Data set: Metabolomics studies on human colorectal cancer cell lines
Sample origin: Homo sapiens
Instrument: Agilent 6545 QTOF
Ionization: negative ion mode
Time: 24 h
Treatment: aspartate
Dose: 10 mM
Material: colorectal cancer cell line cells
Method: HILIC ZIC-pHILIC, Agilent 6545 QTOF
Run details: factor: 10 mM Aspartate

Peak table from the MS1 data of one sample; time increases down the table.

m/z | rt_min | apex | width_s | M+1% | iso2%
207.138 | 3.55 | 7.6e3 | 19 | - | -
326.207 | 3.55 | 3.2e3 | 28 | - | -
305.267 | 3.55 | 3.0e3 | 10 | - | -
341.229 | 3.55 | 2.9e3 | 16 | - | -
429.353 | 3.56 | 7.2e3 | 31 | - | -
617.471 | 3.56 | 4.5e3 | 49 | - | -
560.899 | 3.56 | 4.3e3 | 7 | - | -
655.448 | 3.56 | 3.6e3 | 5 | - | -
343.245 | 3.56 | 2.9e3 | 20 | - | -
671.494 | 3.56 | 2.7e3 | 7 | - | -
617.500 | 3.56 | 2.7e3 | 22 | - | -
235.170 | 3.57 | 1.2e4 | 18 | - | -
130.992 | 3.57 | 1.1e4 | 68 | - | -
221.171 | 3.57 | 8.7e3 | 28 | - | -
277.143 | 3.57 | 8.2e3 | 20 | - | -
444.994 | 3.57 | 4.9e3 | 5 | - | -
199.186 | 3.57 | 3.3e3 | 15 | - | -
398.288 | 3.57 | 2.8e3 | 5 | - | -
295.177 | 3.58 | 1.2e4 | 18 | - | -
194.988 | 3.58 | 1.1e4 | 83 | - | -
271.118 | 3.58 | 9.1e3 | 19 | - | -
267.179 | 3.58 | 6.8e3 | 50 | - | -
195.004 | 3.58 | 5.5e3 | 84 | - | -
271.140 | 3.58 | 5.4e3 | 20 | - | -
368.316 | 3.58 | 3.7e3 | 32 | - | -
291.159 | 3.58 | 3.0e3 | 66 | - | -
241.217 | 3.58 | 3.0e3 | 19 | - | -
94.993 | 3.58 | 2.6e3 | 6 | - | -
418.098 | 3.59 | 6.0e3 | 11 | - | -
89.025 | 3.59 | 4.7e3 | 49 | - | -
220.164 | 3.59 | 4.6e3 | 20 | - | -
601.513 | 3.59 | 3.9e3 | 54 | - | -
313.198 | 3.60 | 8.0e3 | 29 | - | -
236.123 | 3.60 | 6.7e3 | 25 | - | -
380.976 | 3.60 | 6.0e3 | 114 | - | -
235.188 | 3.60 | 5.9e3 | 17 | - | -
388.177 | 3.60 | 3.7e3 | 45 | - | -
709.606 | 3.60 | 3.0e3 | 37 | - | -
244.137 | 3.61 | 1.2e4 | 16 | - | -
199.170 | 3.61 | 5.8e3 | 19 | - | -
324.152 | 3.61 | 4.9e3 | 30 | - | -
430.972 | 3.61 | 4.9e3 | 94 | - | -
469.362 | 3.61 | 4.0e3 | 29 | - | -
277.163 | 3.61 | 3.9e3 | 12 | - | -
387.235 | 3.61 | 3.2e3 | 34 | - | -
686.517 | 3.61 | 3.0e3 | 20 | - | -
357.260 | 3.61 | 2.4e3 | 4 | - | -
321.217 | 3.62 | 5.7e3 | 51 | - | -
698.503 | 3.62 | 5.2e3 | 9 | - | -
327.179 | 3.62 | 4.0e3 | 46 | - | -
441.333 | 3.62 | 3.6e3 | 21 | - | -
60.993 | 3.62 | 3.4e3 | 72 | - | -
401.252 | 3.62 | 2.8e3 | 13 | - | -
220.146 | 3.64 | 9.1e3 | 18 | - | -
181.006 | 3.64 | 5.8e3 | 96 | - | -
251.164 | 3.64 | 4.5e3 | 19 | - | -
329.267 | 3.64 | 4.2e3 | 8 | - | -
429.377 | 3.64 | 3.3e3 | 6 | - | -
287.183 | 3.64 | 3.0e3 | 14 | - | -
315.214 | 3.64 | 2.8e3 | 11 | - | -
616.470 | 3.65 | 9.8e3 | 55 | - | -
337.204 | 3.65 | 4.5e3 | 13 | - | -
121.029 | 3.65 | 3.2e3 | 61 | - | -
353.047 | 3.66 | 8.2e3 | 20 | - | -
297.170 | 3.66 | 5.5e3 | 16 | - | -
241.162 | 3.66 | 3.4e3 | 13 | - | -
299.184 | 3.66 | 3.3e3 | 26 | - | -
351.179 | 3.66 | 3.0e3 | 17 | - | -
772.567 | 3.67 | 6.7e3 | 7 | - | -
244.155 | 3.67 | 6.4e3 | 17 | - | -
229.180 | 3.67 | 3.6e3 | 16 | - | -
321.167 | 3.67 | 2.7e3 | 11 | - | -
269.138 | 3.68 | 1.2e4 | 24 | - | -
388.154 | 3.68 | 6.4e3 | 41 | - | -
326.190 | 3.68 | 4.6e3 | 33 | - | -
522.283 | 3.68 | 3.6e3 | 39 | - | -
226.180 | 3.69 | 4.4e3 | 47 | - | -
269.247 | 3.69 | 2.7e3 | 5 | - | -
231.160 | 3.69 | 2.7e3 | 4 | - | -
230.121 | 3.69 | 2.5e3 | 6 | - | -
597.303 | 3.70 | 6.8e3 | 36 | - | -
494.991 | 3.70 | 5.7e3 | 7 | - | -
353.071 | 3.71 | 4.6e3 | 25 | - | -
353.198 | 3.71 | 4.2e3 | 23 | - | -
858.554 | 3.71 | 3.9e3 | 6 | - | -
597.331 | 3.71 | 3.8e3 | 8 | - | -
331.000 | 3.71 | 3.7e3 | 47 | - | -
619.287 | 3.71 | 3.0e3 | 24 | - | -
313.225 | 3.71 | 2.9e3 | 7 | - | -
994.929 | 3.71 | 2.6e3 | 4 | - | -
370.331 | 3.73 | 7.9e3 | 34 | 33 | -
444.995 | 3.73 | 5.1e3 | 6 | - | -
171.139 | 3.73 | 4.2e3 | 12 | - | -
118.016 | 3.73 | 3.5e3 | 81 | - | -
340.205 | 3.73 | 3.3e3 | 19 | - | -
273.133 | 3.73 | 3.1e3 | 19 | - | -
284.286 | 3.73 | 2.9e3 | 23 | - | -
270.167 | 3.73 | 2.4e3 | 8 | - | -
269.158 | 3.74 | 6.0e3 | 31 | - | -
373.221 | 3.74 | 4.1e3 | 36 | - | -
250.978 | 3.74 | 2.8e3 | 10 | - | -
314.199 | 3.75 | 4.6e3 | 28 | - | -
474.309 | 3.75 | 4.3e3 | 22 | - | -
120.054 | 3.76 | 4.5e3 | 7 | - | -
770.598 | 3.76 | 4.2e3 | 6 | - | -
599.318 | 3.77 | 4.2e3 | 33 | - | -
359.205 | 3.77 | 4.1e3 | 38 | - | -
524.297 | 3.77 | 3.7e3 | 47 | - | -
860.633 | 3.77 | 3.6e3 | 14 | - | -
435.080 | 3.77 | 3.1e3 | 9 | - | -
343.171 | 3.77 | 3.0e3 | 30 | - | -
782.569 | 3.77 | 2.5e3 | 4 | - | -
329.191 | 3.78 | 9.9e3 | 27 | - | -
394.997 | 3.78 | 5.3e3 | 9 | - | -
337.201 | 3.78 | 4.9e3 | 41 | - | -
193.098 | 3.78 | 3.4e3 | 19 | - | -
247.462 | 3.79 | 4.2e3 | 5 | - | -
326.029 | 3.79 | 3.4e3 | 18 | - | -
380.999 | 3.79 | 3.0e3 | 8 | - | -
157.123 | 3.80 | 1.1e4 | 22 | - | -
808.559 | 3.82 | 5.1e3 | 6 | - | -
270.226 | 3.82 | 3.7e3 | 20 | - | -
739.506 | 3.82 | 3.1e3 | 7 | - | -
359.233 | 3.82 | 3.1e3 | 9 | - | -
281.173 | 3.82 | 2.9e3 | 16 | - | -
253.144 | 3.83 | 5.7e3 | 28 | - | -
698.505 | 3.83 | 3.8e3 | 9 | - | -
562.898 | 3.83 | 2.8e3 | 5 | - | -
231.003 | 3.84 | 7.7e3 | 112 | - | -
335.184 | 3.84 | 4.0e3 | 54 | - | -
217.143 | 3.84 | 3.7e3 | 39 | - | -
270.207 | 3.85 | 7.3e3 | 21 | - | -
209.111 | 3.85 | 7.2e3 | 16 | - | -
157.138 | 3.85 | 6.3e3 | 16 | - | -
313.233 | 3.85 | 2.6e3 | 11 | - | -
301.236 | 3.85 | 2.5e3 | 9 | - | -
857.603 | 3.85 | 2.5e3 | 11 | - | -
712.516 | 3.85 | 2.5e3 | 11 | - | -
315.174 | 3.86 | 6.6e3 | 22 | - | -
569.271 | 3.86 | 3.2e3 | 28 | - | -
253.163 | 3.86 | 2.8e3 | 13 | - | -
794.949 | 3.87 | 5.7e3 | 107 | - | -
330.192 | 3.87 | 3.3e3 | 37 | - | -
337.225 | 3.87 | 2.4e3 | 5 | - | -
180.989 | 3.88 | 1.2e4 | 99 | - | -
330.979 | 3.88 | 8.2e3 | 119 | - | -
245.004 | 3.89 | 5.1e3 | 158 | - | -
255.123 | 3.89 | 4.2e3 | 60 | - | -
582.366 | 3.89 | 2.6e3 | 6 | - | -
241.162 | 3.89 | 2.5e3 | 6 | - | -
380.997 | 3.91 | 3.0e3 | 9 | - | -
739.517 | 3.91 | 2.9e3 | 22 | - | -
277.164 | 3.91 | 2.7e3 | 5 | - | -
283.153 | 3.91 | 2.7e3 | 5 | - | -
365.158 | 3.91 | 2.5e3 | 9 | - | -
345.191 | 3.92 | 7.4e3 | 30 | - | -
245.139 | 3.92 | 5.1e3 | 44 | - | -
343.209 | 3.92 | 3.4e3 | 16 | - | -
620.625 | 3.92 | 3.0e3 | 8 | - | -
351.179 | 3.92 | 2.8e3 | 32 | - | -
709.607 | 3.92 | 2.6e3 | 6 | - | -
314.167 | 3.92 | 2.5e3 | 20 | - | -
694.957 | 3.93 | 6.7e3 | 166 | - | -
597.330 | 3.93 | 3.4e3 | 7 | - | -
744.952 | 3.94 | 6.5e3 | 133 | - | -
313.191 | 3.94 | 6.1e3 | 8 | - | -
120.053 | 3.94 | 4.3e3 | 5 | - | -
726.572 | 3.94 | 4.1e3 | 4 | - | -
771.571 | 3.94 | 3.2e3 | 35 | - | -
891.592 | 3.94 | 2.8e3 | 14 | - | -
272.186 | 3.95 | 9.9e3 | 27 | - | -
286.200 | 3.95 | 3.0e3 | 14 | - | -
252.034 | 3.95 | 2.7e3 | 12 | - | -
285.168 | 3.95 | 2.6e3 | 5 | - | -
340.208 | 3.95 | 2.5e3 | 16 | - | -
313.166 | 3.96 | 9.9e3 | 28 | - | -
281.002 | 3.96 | 5.8e3 | 140 | - | -
297.158 | 3.96 | 5.6e3 | 8 | - | -
582.340 | 3.96 | 5.5e3 | 45 | - | -
256.191 | 3.96 | 5.4e3 | 26 | - | -
272.205 | 3.96 | 4.6e3 | 32 | - | -
256.209 | 3.96 | 3.4e3 | 10 | - | -
271.151 | 3.96 | 3.0e3 | 11 | - | -
203.146 | 3.96 | 2.9e3 | 25 | - | -
238.144 | 3.96 | 2.5e3 | 4 | - | -
331.000 | 3.97 | 4.0e3 | 28 | - | -
347.205 | 3.97 | 2.4e3 | 9 | - | -
203.128 | 3.98 | 5.6e3 | 33 | - | -
479.297 | 3.98 | 3.0e3 | 37 | - | -
856.597 | 3.98 | 2.9e3 | 18 | - | -
301.217 | 4.00 | 3.1e3 | 11 | - | -
240.159 | 4.01 | 3.6e3 | 57 | - | -
738.536 | 4.01 | 3.5e3 | 15 | - | -
464.312 | 4.01 | 3.3e3 | 41 | - | -
300.182 | 4.01 | 3.2e3 | 24 | - | -
672.495 | 4.01 | 2.5e3 | 19 | - | -
773.566 | 4.02 | 2.7e3 | 9 | - | -
430.997 | 4.02 | 2.6e3 | 13 | - | -
173.134 | 4.03 | 2.7e3 | 9 | - | -
345.216 | 4.04 | 3.7e3 | 30 | - | -
302.196 | 4.04 | 3.5e3 | 26 | - | -
500.278 | 4.04 | 3.0e3 | 39 | - | -
770.600 | 4.04 | 3.0e3 | 11 | - | -
353.198 | 4.04 | 2.8e3 | 5 | - | -
370.354 | 4.04 | 2.6e3 | 5 | - | -
61.010 | 4.04 | 2.5e3 | 5 | - | -
644.959 | 4.05 | 7.3e3 | 110 | - | -
66.010 | 4.05 | 7.3e3 | 95 | - | -
494.993 | 4.05 | 6.4e3 | 12 | - | -
833.607 | 4.05 | 3.2e3 | 16 | - | -
299.185 | 4.05 | 2.4e3 | 7 | - | -
173.118 | 4.06 | 5.9e3 | 19 | - | -
331.175 | 4.06 | 5.5e3 | 31 | - | -
297.152 | 4.06 | 5.2e3 | 7 | - | -
894.942 | 4.08 | 4.8e3 | 134 | - | -
331.197 | 4.08 | 3.6e3 | 15 | - | -
492.344 | 4.08 | 3.3e3 | 38 | - | -
584.356 | 4.09 | 4.4e3 | 51 | - | -
698.506 | 4.09 | 3.4e3 | 26 | - | -
212.165 | 4.09 | 2.7e3 | 9 | - | -
480.309 | 4.10 | 7.1e3 | 43 | 35 | -
313.196 | 4.10 | 5.0e3 | 5 | - | -
772.571 | 4.10 | 3.6e3 | 26 | - | -
326.189 | 4.10 | 3.1e3 | 26 | - | -
225.169 | 4.10 | 3.0e3 | 20 | - | -
341.191 | 4.10 | 2.9e3 | 6 | - | -
337.164 | 4.10 | 2.9e3 | 35 | - | -
113.060 | 4.10 | 2.9e3 | 39 | - | -
582.368 | 4.10 | 2.8e3 | 7 | - | -
556.324 | 4.11 | 8.2e3 | 37 | 35 | -
313.191 | 4.11 | 4.0e3 | 6 | - | -
182.009 | 4.11 | 2.6e3 | 23 | - | -
258.189 | 4.15 | 7.3e3 | 24 | 29 | -
715.508 | 4.15 | 3.0e3 | 25 | - | -
421.232 | 4.17 | 3.1e3 | 3 | - | -
452.276 | 4.17 | 2.8e3 | 20 | - | -
478.294 | 4.18 | 7.6e3 | 37 | - | -
244.180 | 4.18 | 3.7e3 | 20 | - | -
262.144 | 4.18 | 2.5e3 | 55 | - | -
238.127 | 4.19 | 4.7e3 | 40 | - | -
225.149 | 4.19 | 4.7e3 | 18 | - | -
211.116 | 4.19 | 4.3e3 | 22 | - | -
556.351 | 4.19 | 3.8e3 | 8 | - | -
353.201 | 4.19 | 2.8e3 | 10 | - | -
560.900 | 4.20 | 7.6e3 | 9 | - | -
436.282 | 4.20 | 4.5e3 | 35 | - | -
259.171 | 4.20 | 2.9e3 | 3 | - | -
234.988 | 4.20 | 2.8e3 | 31 | - | -
299.149 | 4.20 | 2.6e3 | 22 | - | -
315.179 | 4.21 | 4.3e3 | 22 | - | -
262.988 | 4.21 | 3.2e3 | 32 | - | -
892.600 | 4.21 | 2.5e3 | 5 | - | -
223.170 | 4.22 | 6.4e3 | 99 | - | -
409.232 | 4.22 | 2.5e3 | 17 | - | -
191.016 | 4.23 | 2.8e3 | 52 | - | -
730.548 | 4.23 | 2.8e3 | 6 | - | -
221.171 | 4.23 | 2.7e3 | 13 | - | -
327.178 | 4.24 | 2.4e3 | 3 | - | -
339.199 | 4.26 | 6.6e3 | 13 | 36 | -
187.007 | 4.26 | 2.7e3 | 12 | - | -
223.188 | 4.27 | 3.4e3 | 68 | - | -
481.313 | 4.27 | 2.4e3 | 17 | - | -
240.141 | 4.28 | 3.0e3 | 6 | - | -
414.285 | 4.28 | 2.7e3 | 11 | - | -
418.098 | 4.29 | 7.5e3 | 39 | - | -
239.158 | 4.29 | 7.0e3 | 83 | - | -
844.945 | 4.29 | 5.4e3 | 106 | - | -
478.317 | 4.29 | 3.3e3 | 5 | - | -
365.160 | 4.29 | 2.5e3 | 20 | - | -
594.962 | 4.30 | 8.7e3 | 356 | - | -
444.995 | 4.30 | 6.1e3 | 16 | - | -
339.221 | 4.30 | 4.0e3 | 15 | - | -
288.179 | 4.30 | 3.0e3 | 15 | - | -
389.100 | 4.30 | 2.8e3 | 18 | - | -
452.279 | 4.30 | 2.4e3 | 12 | - | -
359.170 | 4.32 | 5.0e3 | 17 | - | -
347.170 | 4.32 | 3.8e3 | 18 | - | -
944.939 | 4.32 | 3.7e3 | 116 | - | -
211.131 | 4.32 | 2.8e3 | 10 | - | -
394.998 | 4.33 | 5.7e3 | 7 | - | -
807.573 | 4.33 | 4.4e3 | 16 | - | -
138.019 | 4.33 | 3.5e3 | 95 | - | -
287.167 | 4.33 | 2.8e3 | 4 | - | -
240.120 | 4.35 | 4.8e3 | 3 | - | -
375.201 | 4.35 | 3.3e3 | 27 | - | -
225.109 | 4.36 | 5.7e3 | 21 | - | -
421.226 | 4.36 | 3.4e3 | 16 | - | -
285.168 | 4.36 | 2.8e3 | 23 | - | -
213.112 | 4.37 | 4.5e3 | 22 | - | -
247.153 | 4.37 | 2.6e3 | 12 | - | -
279.179 | 4.38 | 3.6e3 | 11 | - | -
196.110 | 4.38 | 3.0e3 | 7 | - | -
380.998 | 4.38 | 3.0e3 | 20 | - | -
240.100 | 4.39 | 1.1e4 | 9 | - | -
66.020 | 4.39 | 3.7e3 | 64 | - | -
295.002 | 4.39 | 3.7e3 | 58 | - | -
205.124 | 4.39 | 2.7e3 | 11 | - | -
317.160 | 4.40 | 9.7e3 | 18 | 22 | -
225.089 | 4.40 | 9.5e3 | 18 | - | -
444.996 | 4.40 | 6.0e3 | 20 | - | -
343.172 | 4.40 | 4.6e3 | 18 | - | -
326.051 | 4.40 | 2.6e3 | 19 | - | -
323.175 | 4.40 | 2.4e3 | 6 | - | -
244.154 | 4.41 | 9.1e3 | 10 | - | -
301.123 | 4.41 | 6.4e3 | 13 | - | -
244.175 | 4.41 | 5.3e3 | 9 | - | -
416.112 | 4.41 | 3.2e3 | 29 | - | -
317.181 | 4.42 | 5.9e3 | 14 | - | -
269.161 | 4.42 | 2.8e3 | 5 | - | -
603.990 | 4.42 | 2.7e3 | 5 | - | -
255.158 | 4.44 | 6.0e3 | 16 | - | -
120.053 | 4.44 | 5.9e3 | 30 | - | -
375.197 | 4.44 | 2.9e3 | 5 | - | -
167.107 | 4.44 | 2.8e3 | 30 | - | -
840.568 | 4.45 | 3.2e3 | 7 | - | -
400.269 | 4.45 | 2.6e3 | 8 | - | -
673.480 | 4.45 | 2.6e3 | 5 | - | -
298.035 | 4.46 | 2.6e3 | 8 | - | -
155.071 | 4.47 | 5.6e3 | 14 | - | -
111.000 | 4.47 | 3.4e3 | 41 | - | -
274.164 | 4.48 | 3.9e3 | 5 | - | -
644.987 | 4.48 | 3.4e3 | 5 | - | -
155.086 | 4.48 | 2.8e3 | 14 | - | -
273.133 | 4.49 | 6.6e3 | 9 | - | -
339.201 | 4.49 | 6.1e3 | 4 | - | -
227.092 | 4.49 | 4.3e3 | 22 | - | -
171.102 | 4.49 | 3.9e3 | 34 | - | -
197.082 | 4.49 | 3.6e3 | 23 | - | -
331.000 | 4.49 | 3.5e3 | 30 | - | -
435.105 | 4.49 | 3.2e3 | 29 | - | -
381.176 | 4.49 | 3.1e3 | 6 | - | -
252.033 | 4.49 | 2.9e3 | 30 | - | -
129.055 | 4.50 | 1.2e4 | 7 | - | -
189.113 | 4.50 | 1.1e4 | 6 | - | -
129.070 | 4.50 | 6.6e3 | 5 | - | -
175.097 | 4.50 | 5.9e3 | 12 | - | -
189.130 | 4.50 | 5.3e3 | 6 | - | -
329.115 | 4.50 | 3.9e3 | 162 | - | -
115.076 | 4.50 | 3.4e3 | 4 | - | -
285.132 | 4.50 | 3.2e3 | 30 | - | -
361.185 | 4.50 | 2.8e3 | 21 | - | -
514.325 | 4.50 | 2.6e3 | 6 | - | -
373.104 | 4.50 | 2.6e3 | 106 | - | -
256.187 | 4.50 | 2.5e3 | 6 | - | -
199.114 | 4.50 | 2.5e3 | 7 | - | -
243.123 | 4.51 | 8.1e3 | 10 | - | -
301.163 | 4.51 | 6.7e3 | 7 | - | -
197.171 | 4.51 | 6.1e3 | 4 | - | -
215.092 | 4.51 | 6.1e3 | 5 | - | -
199.097 | 4.51 | 5.3e3 | 35 | - | -
205.108 | 4.51 | 5.3e3 | 14 | - | -
257.175 | 4.51 | 5.3e3 | 3 | - | -
201.076 | 4.51 | 5.3e3 | 9 | - | -
213.076 | 4.51 | 5.1e3 | 8 | - | -
526.348 | 4.51 | 4.9e3 | 5 | - | -
157.087 | 4.51 | 4.3e3 | 5 | - | -
256.156 | 4.51 | 4.2e3 | 11 | - | -
203.092 | 4.51 | 4.2e3 | 6 | - | -
187.097 | 4.51 | 3.9e3 | 8 | - | -
339.220 | 4.51 | 3.8e3 | 4 | - | -
87.009 | 4.51 | 3.6e3 | 37 | - | -
271.151 | 4.51 | 3.6e3 | 25 | - | -
386.251 | 4.51 | 3.6e3 | 5 | - | -
258.136 | 4.51 | 3.5e3 | 14 | - | -
175.113 | 4.51 | 3.5e3 | 11 | - | -
351.173 | 4.51 | 3.5e3 | 9 | - | -
199.061 | 4.51 | 3.3e3 | 12 | - | -
329.157 | 4.51 | 3.1e3 | 20 | - | -
99.045 | 4.51 | 3.1e3 | 39 | - | -
231.086 | 4.51 | 3.0e3 | 5 | - | -
233.136 | 4.51 | 3.0e3 | 6 | - | -
259.175 | 4.51 | 3.0e3 | 9 | - | -
353.196 | 4.51 | 2.9e3 | 20 | - | -
313.190 | 4.51 | 2.8e3 | 6 | - | -
299.148 | 4.51 | 2.8e3 | 11 | - | -
385.181 | 4.51 | 2.8e3 | 5 | - | -
300.180 | 4.51 | 2.6e3 | 20 | - | -
289.150 | 4.53 | 9.5e3 | 3 | - | -
202.108 | 4.53 | 9.0e3 | 4 | - | -
287.149 | 4.53 | 7.9e3 | 15 | - | -
230.139 | 4.53 | 7.6e3 | 4 | - | -
257.138 | 4.53 | 6.9e3 | 34 | - | -
337.156 | 4.53 | 6.3e3 | 5 | - | -
394.998 | 4.53 | 5.3e3 | 4 | - | -
217.107 | 4.53 | 5.0e3 | 18 | - | -
259.118 | 4.53 | 4.9e3 | 7 | - | -
333.154 | 4.53 | 4.2e3 | 3 | - | -
355.174 | 4.53 | 4.0e3 | 6 | - | -
185.081 | 4.53 | 4.0e3 | 21 | - | -
290.130 | 4.53 | 4.0e3 | 5 | - | -
287.175 | 4.53 | 3.8e3 | 4 | - | -
183.102 | 4.53 | 3.8e3 | 18 | - | -
345.154 | 4.53 | 3.7e3 | 7 | - | -
301.127 | 4.53 | 3.7e3 | 5 | - | -
331.181 | 4.53 | 3.7e3 | 11 | - | -
203.110 | 4.53 | 3.6e3 | 5 | - | -
201.112 | 4.53 | 3.5e3 | 32 | - | -
229.107 | 4.53 | 3.4e3 | 10 | - | -
245.102 | 4.53 | 3.3e3 | 9 | - | -
230.158 | 4.53 | 3.3e3 | 5 | - | -
